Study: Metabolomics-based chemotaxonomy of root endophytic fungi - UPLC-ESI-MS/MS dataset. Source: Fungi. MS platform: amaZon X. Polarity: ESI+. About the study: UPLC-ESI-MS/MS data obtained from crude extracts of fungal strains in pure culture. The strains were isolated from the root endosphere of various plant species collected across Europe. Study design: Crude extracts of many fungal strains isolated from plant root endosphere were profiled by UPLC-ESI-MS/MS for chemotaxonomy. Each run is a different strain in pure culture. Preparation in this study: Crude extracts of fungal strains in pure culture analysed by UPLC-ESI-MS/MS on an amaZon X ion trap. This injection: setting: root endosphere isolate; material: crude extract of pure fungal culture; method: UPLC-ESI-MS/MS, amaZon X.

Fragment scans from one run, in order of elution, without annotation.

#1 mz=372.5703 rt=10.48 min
300.2996/100 283.2571/77 116.1428/64 354.2861/40 282.2450/36 301.2865/20 356.0381/16 355.1620/12 284.2519/12 310.3602/10

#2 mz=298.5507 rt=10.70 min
279.1989/100 280.2285/61 243.1414/38 137.1466/26 160.8339/21 232.1469/20 195.1466/17 133.0834/17 185.9473/16 185.1464/14

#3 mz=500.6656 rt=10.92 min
482.3646/100 483.3507/33 485.2442/11 236.1375/10 481.4088/8 419.1985/6 484.3134/6 359.1571/4

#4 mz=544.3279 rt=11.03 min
377.3304/100 378.2754/24 463.2110/20 411.2838/14 526.3492/13 175.0883/12 393.2017/11 465.2094/11 412.2624/9 464.2467/8

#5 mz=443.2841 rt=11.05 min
425.2788/100 407.2868/37 426.2953/33 423.2615/24 383.2875/20 283.1913/16 424.2469/15 315.0982/13 229.1138/8 408.2493/8

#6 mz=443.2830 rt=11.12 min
425.2683/100 372.3121/87 423.2576/55 424.2477/33 426.2498/31 405.2651/21 407.2928/12 395.2729/9 353.1178/8 406.2284/8

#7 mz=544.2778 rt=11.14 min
377.3063/100 527.2836/60 405.2559/42 463.2120/39 526.2075/37 175.0890/37 524.3235/36 423.2993/35 378.2552/28 525.3297/26

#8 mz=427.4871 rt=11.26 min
409.2583/100 366.1938/93 365.2033/83 285.1475/32 410.2857/27 408.3170/20 339.1774/18 303.1735/16 391.2568/16 297.0934/14

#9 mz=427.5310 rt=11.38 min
409.2923/100 408.3053/79 303.1816/40 410.2762/26 285.1715/23 366.1490/20 391.2450/19 381.2735/16 390.3123/14 382.2131/13

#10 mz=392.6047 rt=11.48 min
174.1420/100 172.0854/99 266.1943/45 173.1194/33 364.2820/30 120.0966/28 159.1038/27 252.1434/27 268.1888/27 161.1295/26

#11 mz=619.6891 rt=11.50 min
437.2036/100 602.4789/18 601.3846/16 575.2737/15 377.3112/12 439.0964/12 561.3410/11 586.6026/10 438.1835/10 600.4132/10

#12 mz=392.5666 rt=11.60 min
174.0593/100 172.0725/92 131.0785/84 267.1647/62 268.1520/54 173.1365/54 159.1240/52 187.1099/52 120.1077/50 215.0939/48

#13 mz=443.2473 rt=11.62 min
425.2929/100 301.1240/40 397.2971/27 426.2813/23 407.2657/21 423.2783/19 351.1268/14 311.3427/13 355.1700/12 299.1343/10

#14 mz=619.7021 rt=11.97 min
437.1699/100 599.9502/91 601.2900/79 431.2107/77 602.4773/75 507.1178/75 391.2444/72 559.9215/67 469.1790/63 575.3168/58

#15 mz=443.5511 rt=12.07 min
186.2106/100 423.2667/62 425.2704/30 300.3066/30 424.3167/25 271.1304/14 187.2061/14 299.1358/13 405.3161/9 281.1958/8

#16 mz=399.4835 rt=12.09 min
379.3061/100 313.2009/96 312.1738/38 350.3435/34 295.1557/24 271.1953/21 380.2523/21 381.2474/20 270.1185/12 327.2704/12

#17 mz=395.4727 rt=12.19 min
311.2108/100 377.2712/80 293.1941/30 269.1426/30 251.1828/25 378.2631/24 325.2407/15 307.2166/13 312.2225/13 294.2090/11

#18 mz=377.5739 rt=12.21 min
159.1086/100 157.0950/79 171.1001/73 253.1680/56 293.2271/43 251.1342/36 197.0659/24 199.1689/21 252.1420/20 142.0900/20

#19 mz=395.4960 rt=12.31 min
377.3011/100 311.2159/91 228.2907/57 293.2049/40 269.2056/28 378.2513/26 251.1164/24 307.1837/18 325.1688/17 312.1871/14

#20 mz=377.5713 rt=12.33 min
251.1800/100 171.1017/80 159.0831/76 157.0937/58 293.2416/52 250.1149/50 197.1504/46 253.1310/41 346.3482/37 359.1939/32

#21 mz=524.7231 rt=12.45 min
359.1881/100 313.2782/78 360.1804/34 359.6869/33 314.2742/16 387.1078/11 331.1894/11 357.6782/8 479.1299/8 481.2305/7

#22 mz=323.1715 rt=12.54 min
305.2691/100 306.2637/14 265.1773/12 179.0891/8 303.2081/7 107.0846/5 121.1244/5 175.1759/5 263.1893/5 177.2086/5

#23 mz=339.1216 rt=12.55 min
321.2193/100 322.2387/19 303.2093/15 223.1136/4

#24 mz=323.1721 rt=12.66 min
305.2298/100 179.1468/44 303.2113/36 265.1571/27 306.2312/14 123.0714/11 161.1668/11 119.1032/10 266.1597/9 167.1336/8

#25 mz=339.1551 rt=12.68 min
321.2247/100 303.2540/12 322.2264/11 239.0674/10 319.1970/5 223.0832/5

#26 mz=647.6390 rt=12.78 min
441.2475/100 591.3573/70 385.2264/30 442.2628/26 592.3842/23 329.0776/23 386.1588/18 630.3104/17 535.1889/15 611.0282/15

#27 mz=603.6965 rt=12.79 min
393.2175/100 579.1813/92 583.4906/83 475.2731/81 584.2986/77 487.3517/72 339.3986/72 586.3823/70 595.5807/70 559.1355/58

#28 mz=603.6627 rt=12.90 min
584.3854/100 461.2558/63 271.2949/60 572.9600/58 578.6155/54 557.2217/49 585.4220/46 600.7863/41 393.1453/39 587.4542/36

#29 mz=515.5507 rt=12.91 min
479.3556/100 471.3127/74 496.2392/70 494.3811/55 505.1674/50 497.0584/45 483.2408/45 473.2499/43 443.3320/43 423.3880/42

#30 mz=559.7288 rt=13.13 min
541.4548/100 543.2203/64 515.2153/62 543.3990/42 515.4547/38 542.2208/36 441.3968/34 516.3658/32 478.3345/32 349.2261/27

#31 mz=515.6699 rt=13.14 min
493.3201/100 495.4437/75 494.3296/74 471.4964/42 395.3288/32 455.2661/30 485.2313/30 476.0853/24 494.9579/21 400.3655/20

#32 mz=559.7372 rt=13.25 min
541.3008/100 387.8344/85 251.1024/70 439.3394/64 449.1222/64 408.2405/53 440.3656/52 329.1294/51 523.1898/50 401.1799/49

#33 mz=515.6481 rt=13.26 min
395.2941/100 435.3211/24 396.2855/17 496.3354/8 347.2599/7 436.2460/5 397.3904/5 334.3352/5 436.8032/5 349.1382/4

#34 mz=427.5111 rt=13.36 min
409.2901/100 408.2142/20 285.1237/20 410.2337/17 303.1516/14 391.2730/12 381.3574/8 408.9513/8 283.1940/7 382.3565/7

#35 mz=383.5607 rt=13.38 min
341.0838/100 342.0385/24 340.1409/17 365.2578/16 336.1248/16 360.0487/12 368.6989/12 257.0787/10 364.0217/10 365.7486/10

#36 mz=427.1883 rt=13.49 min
409.2802/100 407.2668/66 285.1347/36 410.2574/36 267.1458/32 381.2642/28 408.3062/25 391.2809/24 283.1390/19 379.2739/17

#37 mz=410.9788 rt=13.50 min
353.2542/100 285.1366/90 393.2727/87 269.1606/54 391.2245/52 284.1833/52 267.1365/48 283.0997/41 392.3124/36 363.2221/32

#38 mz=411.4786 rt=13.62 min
353.2754/100 269.1501/42 354.2650/23 393.3199/20 341.3087/12 392.3652/12 135.1023/12 229.0774/11 267.1362/11 191.0567/11

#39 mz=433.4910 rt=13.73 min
414.3911/100 396.3053/48 415.2183/25 237.0235/23 337.2221/21 338.2999/18 415.3695/18 391.2622/18 365.1734/17 335.1157/17

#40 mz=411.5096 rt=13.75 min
353.2577/100 283.1973/94 393.2701/70 269.1484/61 285.1387/44 190.0694/38 392.2625/34 191.1183/30 251.1484/28 287.1492/27

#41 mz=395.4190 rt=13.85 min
311.1802/100 377.2861/81 269.1551/42 293.1782/32 268.1435/29 251.1565/25 307.2393/19 378.3054/18 312.1871/18 325.2377/16

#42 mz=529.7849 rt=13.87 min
271.2601/100 483.2849/90 270.2797/62 512.4143/54 485.1929/49 510.4925/48 510.1657/44 273.0679/44 272.2922/43 484.1631/38

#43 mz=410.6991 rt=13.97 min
285.1658/100 283.1508/24 339.1805/24 391.2336/21 286.1725/19 189.0967/15 267.2296/10 284.1567/8 133.1355/8 217.1160/8

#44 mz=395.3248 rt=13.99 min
377.2684/100 311.2322/74 269.1707/73 268.1387/70 293.2469/35 325.2435/32 251.1470/32 375.3226/29 376.3197/26 267.1508/24

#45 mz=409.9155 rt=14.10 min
283.1725/100 285.1107/84 391.2730/80 190.0493/38 393.3075/36 353.2440/29 162.0201/23 227.1091/22 392.3272/21 287.1358/17

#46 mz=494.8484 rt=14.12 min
270.3023/100 477.3219/27 478.3707/17 475.3510/16 381.2505/15 271.2979/15 298.3275/15 283.1665/15 327.0769/14 255.1351/10

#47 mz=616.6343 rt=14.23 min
579.4188/100 597.2737/96 360.2754/74 580.3881/51 300.3538/38 415.1475/37 358.9959/37 361.2470/36 357.0364/35 358.0293/34

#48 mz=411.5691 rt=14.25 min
393.2849/100 394.2986/21 269.1693/20 268.1569/11 283.2210/9 335.2643/8 267.1370/7 301.0796/6 189.1022/6 309.2497/5

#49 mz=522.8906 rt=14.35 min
298.3281/100 299.3482/13 296.3672/12 337.2095/9 479.2744/6 283.0695/5 426.3035/5 367.1875/5 298.6752/4 301.3031/4

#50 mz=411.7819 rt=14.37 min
393.2672/100 394.3173/26 269.1641/16 283.1639/12 190.0223/9 268.1938/9 173.1345/7 259.2007/6 395.3242/6 335.2328/6

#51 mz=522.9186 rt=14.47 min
298.3431/100 270.3018/71 299.3219/31 465.3129/30 251.1099/15 283.2190/13 476.2493/13 330.7672/11 463.2516/10 409.1801/9

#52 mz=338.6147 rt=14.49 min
303.3071/100 321.2979/88 224.9504/14 135.1279/13 109.1253/12 149.1617/12 296.3060/12 279.0765/11 254.2080/10 163.0902/10

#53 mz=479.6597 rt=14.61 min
197.0906/100 458.3205/42 458.6794/29 462.3633/24 265.2143/16 461.3633/15 239.1369/14 457.7791/14 461.1798/14 457.2375/13

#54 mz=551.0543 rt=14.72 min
298.3453/100 299.3332/36 535.4101/27 227.2288/5 505.2730/5 491.2220/4

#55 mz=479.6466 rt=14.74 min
458.3146/100 458.7726/75 459.2776/74 265.2287/73 197.1383/64 461.2444/48 460.3644/48 239.0981/48 337.1238/45 457.3216/39

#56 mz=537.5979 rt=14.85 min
255.1313/100 197.1119/15 256.1478/14 213.0871/8 491.3329/7 491.8666/5

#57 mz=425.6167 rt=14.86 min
407.2809/100 408.2276/52 380.2438/39 409.2795/34 406.8910/27 379.2223/25 239.1643/24 396.3266/24 408.4483/23 282.0554/22

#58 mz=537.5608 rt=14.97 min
255.0851/100 497.2457/19 197.0944/14 256.1088/12 213.1052/7 441.1918/4

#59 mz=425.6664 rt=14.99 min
407.2700/100 409.2686/82 408.3527/46 315.1658/43 379.3007/26 406.2860/25 283.0709/16 272.1436/15 201.0328/14 145.1196/14

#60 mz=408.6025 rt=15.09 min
350.2798/100 366.3030/91 380.3133/37 390.3349/34 364.3065/32 226.1400/31 268.1246/26 351.2705/26 367.2836/24 240.1243/22

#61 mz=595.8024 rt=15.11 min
313.1538/100 255.1403/29 314.1935/20 271.1091/15 256.1476/4

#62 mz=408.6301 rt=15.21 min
350.2521/100 366.3120/83 380.2559/41 390.2952/39 226.1380/35 364.2946/32 283.1055/29 367.3575/28 391.2997/24 240.1439/24

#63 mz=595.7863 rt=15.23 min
313.1696/100 255.1310/27 271.0920/17 314.1748/16 256.1552/5

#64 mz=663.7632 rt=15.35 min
607.3202/100 551.2989/97 552.2838/38 608.3037/31 495.2735/27 496.2605/23 553.2755/5 497.2170/4

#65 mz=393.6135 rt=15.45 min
268.1351/100 269.1276/39 267.1685/21 335.1997/11 211.1232/10 199.0644/9 375.2492/7 227.1817/6 309.1832/6 270.0568/5

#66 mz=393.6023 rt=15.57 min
268.1734/100 269.1612/33 267.2050/18 335.2348/13 211.1038/8 251.1527/7 309.2127/6 199.0785/6 227.0831/4

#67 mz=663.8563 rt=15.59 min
607.3270/100 551.2938/88 552.2759/38 608.3210/32 495.2542/21 496.2637/19 336.1973/6 549.3165/5 609.3450/5 553.3134/5

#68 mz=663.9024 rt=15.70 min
607.3096/100 551.3060/73 552.2761/28 608.3388/26 495.2709/20 496.2190/12 336.1256/7 549.2148/6 497.2549/6

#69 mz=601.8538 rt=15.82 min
349.1400/100 350.2325/18 459.3369/12 561.3798/11 415.2574/10 265.2330/10 545.3732/7 546.4221/5 452.3639/5 570.4281/5

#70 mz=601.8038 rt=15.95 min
349.1904/100 561.3435/20 415.2390/15 350.2033/14 583.3346/14 459.4479/10 580.3976/6 467.2241/6 579.8346/6 237.0217/6

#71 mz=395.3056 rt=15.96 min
269.1845/100 377.3082/45 311.1631/41 325.1801/24 293.1750/18 312.2157/17 271.0834/15 270.1638/13 251.1053/10 378.2371/10

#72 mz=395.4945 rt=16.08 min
311.2194/100 377.2787/99 269.1544/87 293.1515/28 376.1893/24 251.1546/24 271.0713/21 325.2077/19 349.2073/18 297.2059/14

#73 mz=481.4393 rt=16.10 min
283.1399/100 239.1177/55 355.1858/48 465.2650/38 459.2533/33 435.2236/24 265.1914/23 463.2551/16 464.9349/16 356.1714/16

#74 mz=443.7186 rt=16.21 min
261.1193/100 427.3414/64 425.2592/56 329.1973/43 397.2466/39 315.1192/29 275.7977/27 403.3156/22 415.1247/21 337.1614/21

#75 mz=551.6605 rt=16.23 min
509.3275/100 465.1950/61 295.2484/51 323.2379/45 534.1865/30 253.1332/24 510.4261/24 533.4825/23 299.3504/22 287.0991/22

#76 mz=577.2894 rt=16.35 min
575.3705/100 535.3974/38 295.1772/17 393.1489/11 253.1252/9 536.3934/8 559.2139/7 265.2381/6 405.2114/6 529.3240/5

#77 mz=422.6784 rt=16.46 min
336.3097/100 134.0975/73 337.2374/48 195.0165/21 148.0847/19 377.2553/17 322.2651/13 350.2103/11 274.2278/11 338.2228/10

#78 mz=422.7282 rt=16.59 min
336.2552/100 134.1174/51 337.2614/36 148.1225/12 350.2551/10 296.2079/9 338.3076/9 322.2193/8 195.0244/5 351.3097/5

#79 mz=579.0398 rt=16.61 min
521.4976/100 265.2579/77 544.5216/52 405.2596/42 317.2411/41 577.3558/40 563.1469/38 412.2411/36 577.1163/36 535.3673/34

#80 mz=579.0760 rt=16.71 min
577.3700/100 357.2027/52 467.1407/32 405.1611/27 321.2397/24 519.3658/23 337.3354/21 265.0560/20 429.1155/17 521.4304/16

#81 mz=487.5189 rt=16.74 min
445.2425/100 305.1595/31 446.2438/25 265.2549/15 429.2066/13 441.2644/11 447.2966/7 345.1540/7 423.3064/7 244.0381/6

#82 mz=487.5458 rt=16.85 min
445.2549/100 305.1058/38 446.2347/29 315.1582/15 441.3021/10 429.3020/10 471.2500/9 244.1922/7 468.3370/7 359.1291/7

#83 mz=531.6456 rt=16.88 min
349.1036/100 489.2359/41 487.2482/35 515.2274/22 484.2697/16 485.3380/14 495.2471/14 514.2745/13 485.0652/12 475.3322/12

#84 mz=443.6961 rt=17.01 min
261.1014/100 271.1263/52 425.2375/50 263.1747/37 403.0987/34 397.1979/28 306.8506/26 300.1324/23 275.7548/23 426.2942/23

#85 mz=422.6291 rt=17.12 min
336.2354/100 337.2978/48 195.0912/45 377.2804/42 322.2224/16 351.3051/14 350.2405/13 148.1774/12 378.1301/9 296.1108/8

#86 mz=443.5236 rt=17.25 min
261.0908/100 426.3771/41 306.8354/40 399.2289/37 427.2159/34 407.2441/25 397.2018/23 425.2552/22 409.2406/19 336.9089/18

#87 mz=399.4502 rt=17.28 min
130.1215/100 341.3284/64 217.0643/52 380.2810/46 382.3048/33 199.0589/30 146.9874/29 262.0008/27 314.2408/26 353.1509/25

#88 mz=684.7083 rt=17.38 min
429.0114/100 430.0412/30 355.0460/19 431.0116/11 358.9481/6 268.9491/5 359.8719/4

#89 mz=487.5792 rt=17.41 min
445.2673/100 305.0951/45 446.2442/36 441.3165/18 265.2462/11 447.2124/11 471.2217/8 464.8416/8 244.1110/8 429.3255/7

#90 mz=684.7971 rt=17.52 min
429.0051/100 430.0115/29 355.0126/25 431.0607/16 356.0610/9 358.9279/6 357.1126/5 268.9061/5 359.8546/5

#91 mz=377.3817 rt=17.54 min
293.1688/100 251.1589/42 307.2049/24 283.2104/21 297.2457/21 213.1652/18 183.0541/16 227.2157/15 253.2251/14 223.1557/13

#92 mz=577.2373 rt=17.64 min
575.4171/100 265.2614/38 558.4570/32 461.2698/28 393.2664/19 559.2346/17 289.0217/17 394.3029/16 430.2328/15 501.4641/15

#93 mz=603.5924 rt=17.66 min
265.2004/100 561.3312/72 339.2592/56 321.2580/30 529.4802/29 266.2063/28 430.0218/24 599.3038/23 542.9290/22 483.3663/21

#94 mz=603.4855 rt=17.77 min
265.1839/100 247.1774/53 581.7769/53 555.6230/48 557.2652/48 561.5366/45 582.2333/44 567.5140/43 561.2482/43 583.5408/40

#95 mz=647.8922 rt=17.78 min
441.2948/100 591.3311/53 385.2200/42 442.2819/28 329.1490/23 592.3165/21 347.1344/19 291.0787/16 386.2139/11 235.0713/9

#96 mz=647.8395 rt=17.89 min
441.2613/100 591.3110/51 385.2000/33 442.2533/27 329.1965/23 592.3699/23 347.1693/16 235.0415/12 291.1100/12 386.2139/9

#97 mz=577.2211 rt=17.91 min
575.3534/100 326.1445/75 251.0354/65 461.2719/49 557.2841/34 211.0516/29 556.8652/25 462.2092/22 559.3278/21 313.1190/20

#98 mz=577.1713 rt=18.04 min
461.2658/100 575.3688/82 251.1197/45 326.1834/42 559.3279/27 313.1475/26 183.1599/26 558.5613/20 557.3887/20 534.6184/17

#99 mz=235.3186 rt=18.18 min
189.1596/100 159.0788/77 175.0949/55 185.0766/49 191.0790/48 147.0965/37 217.0106/32 176.1937/32 131.1031/28 203.0921/25

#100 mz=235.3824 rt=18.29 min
189.1438/100 159.0452/74 191.1271/69 175.0517/47 203.0868/47 157.1156/42 185.0776/38 176.1159/36 216.8920/34 131.0642/27

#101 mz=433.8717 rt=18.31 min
349.2153/100 309.1906/45 255.1742/32 336.2151/26 415.1684/23 365.3657/23 369.9099/21 269.2578/21 409.8088/20 411.7358/19

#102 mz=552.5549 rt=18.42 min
361.8831/100 523.2245/21 523.6749/18 491.4254/18 491.8354/16 362.9322/15 490.7755/15 491.0958/14 359.8846/14 492.1833/13

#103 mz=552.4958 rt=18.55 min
361.8673/100 491.6888/21 492.1796/19 523.1725/18 359.8806/15 490.9009/14 523.5825/14 492.9735/13 491.2192/13 362.9063/13

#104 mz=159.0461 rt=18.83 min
115.0046/100 149.9662/84 141.9578/26 139.8888/23 116.0589/23 105.9194/21 135.8317/20

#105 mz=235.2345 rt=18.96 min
159.1435/100 191.1189/64 189.1187/62 157.0969/42 189.8839/40 207.0186/35 175.1015/35 185.0930/33 216.9834/33 203.0379/31

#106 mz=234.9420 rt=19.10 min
217.0436/100 131.1310/83 189.1078/76 207.0074/66 175.0558/64 161.0803/59 190.0181/50 203.0553/49 139.1074/45 176.0954/42

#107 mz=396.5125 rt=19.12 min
363.2925/100 378.3652/79 337.3239/77 379.2383/72 271.1814/60 364.2608/41 217.1640/39 251.1062/37 199.0606/37 253.1797/37

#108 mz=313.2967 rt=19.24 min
257.2542/100 304.7720/73 123.1642/65 293.7093/52 267.1468/45 220.8970/38 292.7720/36 268.1478/35 118.1447/34 201.1844/33

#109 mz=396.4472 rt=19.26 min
378.2612/100 377.3160/99 379.2801/75 380.3547/66 311.2193/57 337.2531/53 257.1564/51 293.8807/48 367.8850/45 364.2773/40

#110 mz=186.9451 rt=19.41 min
161.9903/100 160.9548/22
